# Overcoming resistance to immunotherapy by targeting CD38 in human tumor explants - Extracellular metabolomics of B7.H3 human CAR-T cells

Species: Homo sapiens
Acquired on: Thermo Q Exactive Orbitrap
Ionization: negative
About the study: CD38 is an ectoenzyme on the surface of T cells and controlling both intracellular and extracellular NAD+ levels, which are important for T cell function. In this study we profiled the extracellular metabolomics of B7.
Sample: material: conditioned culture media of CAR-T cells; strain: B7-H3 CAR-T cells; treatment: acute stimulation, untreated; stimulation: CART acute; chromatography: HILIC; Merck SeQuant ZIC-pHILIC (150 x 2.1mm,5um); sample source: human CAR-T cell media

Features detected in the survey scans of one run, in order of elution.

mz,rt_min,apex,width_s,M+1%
124.988,11.01,2.7e5,12,-
629.089,11.03,1.5e6,12,16
289.032,11.03,1.5e6,10,-
245.030,11.03,1.3e6,10,10
362.083,11.03,9.4e5,31,12
305.062,11.03,8.5e5,9,-
394.067,11.03,4.5e5,8,-
651.071,11.03,4.4e5,10,-
307.030,11.03,4.3e5,12,-
341.072,11.03,4.0e5,22,-
749.050,11.03,3.6e5,9,-
380.063,11.03,3.5e5,9,-
186.004,11.03,3.4e5,9,-
261.024,11.03,3.1e5,25,-
335.073,11.03,2.8e5,12,-
266.087,11.03,2.8e5,9,-
213.040,11.03,2.7e5,12,-
431.046,11.03,2.6e5,10,-
531.110,11.05,2.4e6,10,15
395.063,11.05,1.6e6,9,14
319.030,11.05,1.4e6,9,-
185.009,11.05,8.7e5,12,-
119.035,11.05,7.4e5,35,-
201.004,11.05,4.9e5,15,-
477.068,11.07,1.4e6,10,17
149.009,11.07,8.1e5,9,-
553.092,11.07,4.8e5,9,-
247.045,11.07,4.5e5,9,-
146.993,11.07,4.4e5,8,-
769.301,11.07,4.2e5,7,40
371.134,11.07,4.1e5,12,-
249.061,11.07,3.3e5,8,-
867.278,11.07,2.9e5,8,-
131.082,11.08,2.3e6,13,8
425.037,11.08,2.2e6,7,16
267.107,11.08,7.6e5,13,-
217.035,11.08,6.8e5,16,-
455.115,11.08,6.5e5,10,-
424.041,11.08,5.6e5,6,-
476.072,11.08,3.2e5,9,-
406.031,11.10,8.3e5,20,-
671.322,11.10,7.3e5,7,23
439.130,11.10,4.2e5,12,-
215.114,11.10,2.6e5,12,-
392.015,11.12,1.2e6,15,-
121.029,11.12,5.1e5,393,-
156.077,11.12,3.1e5,12,-
469.063,11.14,9.3e5,15,22
663.138,11.14,6.7e5,8,-
317.146,11.14,5.2e5,16,-
135.020,11.14,3.1e5,16,-
135.047,11.14,2.8e5,15,-
88.988,11.16,9.7e5,5,-
543.178,11.18,1.9e6,10,23
379.032,11.18,1.9e6,18,15
145.098,11.18,9.0e5,16,-
217.119,11.18,4.2e5,14,-
228.996,11.20,1.6e6,20,9
307.047,11.20,1.5e6,14,15
641.156,11.20,1.1e6,10,25
183.029,11.20,2.8e5,21,-
351.037,11.22,2.5e6,18,14
279.052,11.22,1.1e6,16,-
161.026,11.22,3.7e5,17,-
306.051,11.22,3.6e5,15,-
72.993,11.22,3.1e5,17,-
152.986,11.22,3.0e5,12,-
233.010,11.22,2.6e5,15,-
328.937,11.24,1.1e6,23,11
350.041,11.24,7.5e5,16,-
348.955,11.24,3.8e5,28,-
135.024,11.26,1.5e6,12,-
437.017,11.26,1.5e6,13,-
456.992,11.26,1.3e6,15,24
157.011,11.26,1.1e6,17,-
326.973,11.26,1.0e6,18,-
96.977,11.26,7.0e5,75,-
423.060,11.26,5.8e5,15,-
378.036,11.26,5.1e5,16,-
458.999,11.26,4.5e5,14,-
105.757,11.26,3.8e5,15,-
208.046,11.26,3.1e5,13,-
338.072,11.28,1.4e6,14,14
289.115,11.28,7.0e5,13,-
73.029,11.28,5.7e5,55,-
309.991,11.28,4.8e5,28,-
134.987,11.28,3.5e5,7,-
123.902,11.28,3.4e5,62,-
217.976,11.28,2.7e5,14,-
310.988,11.30,1.7e6,29,10
156.030,11.30,6.0e5,16,-
219.175,11.30,4.2e5,383,-
291.082,11.30,3.2e5,10,-
390.954,11.32,8.3e5,20,-
392.027,11.32,4.6e5,8,-
363.067,11.32,4.3e5,14,-
176.020,11.32,3.6e5,9,-
346.947,11.33,6.7e5,28,-
220.976,11.33,5.2e5,9,-
273.024,11.33,4.8e5,15,-
313.019,11.33,3.8e5,13,-
321.046,11.33,3.7e5,14,-
178.050,11.35,1.1e6,13,-
201.135,11.35,8.8e5,15,-
425.037,11.35,7.1e5,8,-
231.109,11.35,4.8e5,12,-
102.027,11.35,4.4e5,58,-
221.030,11.35,3.4e5,32,-
254.988,11.35,2.7e5,36,-
136.040,11.35,2.6e5,57,-
306.939,11.39,3.0e5,22,-
388.965,11.41,1.1e6,26,14
259.022,11.43,2.7e6,12,8
179.019,11.43,3.9e5,12,-
247.045,11.43,3.3e5,14,-
428.084,11.45,2.8e6,12,15
363.037,11.45,4.6e5,17,-
267.035,11.45,3.3e5,14,-
387.969,11.45,3.1e5,22,-
255.014,11.45,2.6e5,14,-
400.993,11.45,2.5e5,9,-
293.051,11.47,5.2e5,25,-
432.091,11.47,3.0e5,12,-
466.942,11.47,2.5e5,20,-
201.051,11.49,1.2e6,10,-
239.003,11.49,9.8e5,35,-
117.019,11.51,9.3e5,25,-
341.072,11.51,8.3e5,10,12
275.088,11.51,5.1e5,10,-
238.007,11.51,3.1e5,35,-
260.040,11.53,1.6e6,10,10
275.040,11.53,6.5e5,22,-
213.003,11.53,3.9e5,14,-
316.980,11.53,3.1e5,27,-
379.050,11.53,3.0e5,13,-
455.084,11.57,2.8e6,12,16
335.042,11.57,1.9e6,13,12
204.998,11.57,8.0e5,16,-
454.088,11.57,7.1e5,12,-
334.046,11.57,5.0e5,13,-
219.562,11.59,2.9e6,13,16
245.030,11.59,9.9e5,15,11
257.030,11.59,8.1e5,13,-
117.036,11.59,3.2e5,99,-
206.030,11.59,2.8e5,13,-
365.081,11.61,8.7e5,11,18
289.067,11.61,3.1e5,11,-
246.991,11.61,3.1e5,13,-
334.010,11.61,2.8e5,8,-
335.006,11.63,9.9e5,8,10
178.982,11.63,9.3e5,9,-
177.986,11.63,2.5e5,12,-
302.146,11.65,8.9e5,11,11
235.045,11.65,8.0e5,25,-
222.972,11.65,5.7e5,11,-
291.035,11.65,2.9e5,18,-
201.004,11.66,2.8e6,12,7
149.009,11.66,2.6e6,11,5
300.949,11.66,9.4e5,12,-
139.040,11.68,8.1e5,9,-
230.996,11.68,2.8e5,13,-
231.941,11.68,2.6e5,15,-
194.905,11.70,3.1e5,29,-
219.062,11.72,4.3e5,9,-
309.046,11.72,3.1e5,13,-
246.025,11.72,2.7e5,12,-
146.046,11.74,1.2e6,9,-
265.056,11.74,5.4e5,12,-
190.035,11.74,3.4e5,11,-
258.920,11.76,4.1e5,40,-
317.062,11.76,3.2e5,11,-
208.934,11.78,1.2e6,14,-
154.947,11.78,7.5e5,44,-
172.957,11.80,2.3e6,54,-
187.024,11.80,6.5e5,15,-
232.924,11.80,5.9e5,32,-
210.931,11.80,5.0e5,15,-
233.030,11.80,4.5e5,15,-
305.051,11.80,4.2e5,14,-
286.911,11.80,3.3e5,16,-
173.957,11.80,2.5e5,50,-
362.084,11.82,1.7e6,15,14
263.040,11.82,2.8e5,38,-
390.981,11.84,1.7e6,9,15
312.007,11.84,1.5e6,9,-
389.984,11.84,4.2e5,11,-
166.975,11.86,1.7e6,12,-
244.952,11.86,3.7e5,8,-
236.023,11.86,3.4e5,9,15
204.014,11.90,3.0e5,15,-
110.970,11.92,7.4e5,4,-
262.952,11.92,5.9e5,9,-
340.930,11.92,3.9e5,8,-
345.057,11.92,3.3e5,13,-
308.072,11.94,5.3e5,12,26
617.153,11.96,1.9e6,11,22
305.062,11.96,1.6e6,11,10
366.926,11.98,1.8e6,13,16
263.051,11.98,7.9e5,12,13
219.062,11.98,5.4e5,12,-
